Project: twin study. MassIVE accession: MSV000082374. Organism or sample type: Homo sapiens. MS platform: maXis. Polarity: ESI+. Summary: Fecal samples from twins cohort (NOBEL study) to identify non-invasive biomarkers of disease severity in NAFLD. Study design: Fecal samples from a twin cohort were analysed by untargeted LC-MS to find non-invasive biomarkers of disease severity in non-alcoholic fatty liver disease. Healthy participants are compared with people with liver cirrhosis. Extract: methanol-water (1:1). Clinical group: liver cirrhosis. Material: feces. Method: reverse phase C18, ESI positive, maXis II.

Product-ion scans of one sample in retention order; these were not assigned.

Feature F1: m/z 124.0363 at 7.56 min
x=83.0600 int=742
x=124.0361 int=1000

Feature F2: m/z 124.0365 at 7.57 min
x=95.9307 int=161
x=107.0601 int=143
x=124.0361 int=1000

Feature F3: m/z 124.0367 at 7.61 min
x=83.0612 int=294
x=124.0355 int=1000

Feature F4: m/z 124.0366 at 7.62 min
x=97.0139 int=333
x=107.0590 int=167
x=124.0341 int=1000

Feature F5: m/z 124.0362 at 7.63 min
x=113.9635 int=180
x=124.0370 int=1000

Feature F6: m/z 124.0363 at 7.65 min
x=101.5119 int=330
x=124.0355 int=1000

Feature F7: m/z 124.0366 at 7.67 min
x=83.0517 int=237
x=124.0383 int=1000

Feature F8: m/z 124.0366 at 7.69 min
x=107.0627 int=141
x=124.0356 int=1000

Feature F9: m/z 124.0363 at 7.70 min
x=123.0569 int=54
x=123.0888 int=119
x=124.0353 int=201
x=124.0856 int=1000

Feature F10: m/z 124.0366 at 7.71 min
x=85.0399 int=144
x=95.0857 int=111
x=124.0362 int=1000

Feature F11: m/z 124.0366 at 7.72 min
x=83.0603 int=357
x=124.0371 int=1000

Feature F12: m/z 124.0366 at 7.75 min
x=117.0055 int=210
x=124.0382 int=1000

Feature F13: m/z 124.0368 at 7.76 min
x=123.0495 int=43
x=123.0910 int=251
x=124.0316 int=211
x=124.0863 int=1000

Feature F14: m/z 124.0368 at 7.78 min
x=106.0703 int=182
x=124.0381 int=1000

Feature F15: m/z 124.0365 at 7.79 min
x=122.9654 int=52
x=123.0758 int=81
x=123.0944 int=241
x=123.9611 int=78
x=124.0279 int=105
x=124.0867 int=1000

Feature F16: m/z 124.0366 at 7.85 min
x=123.0905 int=120
x=124.0361 int=252
x=124.0872 int=1000

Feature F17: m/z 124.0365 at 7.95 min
x=83.0588 int=257
x=124.0328 int=1000

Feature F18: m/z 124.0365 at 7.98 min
x=83.0583 int=256
x=124.0352 int=1000

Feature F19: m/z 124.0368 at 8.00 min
x=116.9731 int=167
x=124.0376 int=1000

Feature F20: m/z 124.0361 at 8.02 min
x=97.0794 int=137
x=124.0373 int=1000

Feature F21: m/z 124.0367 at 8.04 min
x=83.0583 int=598
x=124.0363 int=1000

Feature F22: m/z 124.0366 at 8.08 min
x=123.0901 int=104
x=123.9579 int=36
x=124.0346 int=182
x=124.0865 int=1000

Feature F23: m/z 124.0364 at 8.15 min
x=83.0626 int=211
x=107.0134 int=250
x=124.0368 int=1000

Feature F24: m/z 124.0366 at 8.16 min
x=107.0119 int=135
x=124.0369 int=1000

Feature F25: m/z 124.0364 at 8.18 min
x=83.0613 int=279
x=100.9836 int=500
x=124.0335 int=1000

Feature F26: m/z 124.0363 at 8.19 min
x=83.0612 int=102
x=84.0429 int=141
x=124.0356 int=1000

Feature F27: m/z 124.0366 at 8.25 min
x=83.0599 int=282
x=124.0381 int=1000

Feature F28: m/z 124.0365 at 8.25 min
x=83.0591 int=242
x=84.0419 int=222
x=124.0385 int=1000

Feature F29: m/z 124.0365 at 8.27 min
x=83.0602 int=404
x=124.0337 int=1000

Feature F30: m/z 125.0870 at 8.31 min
x=80.0503 int=1000
x=83.0612 int=641
x=85.0511 int=461
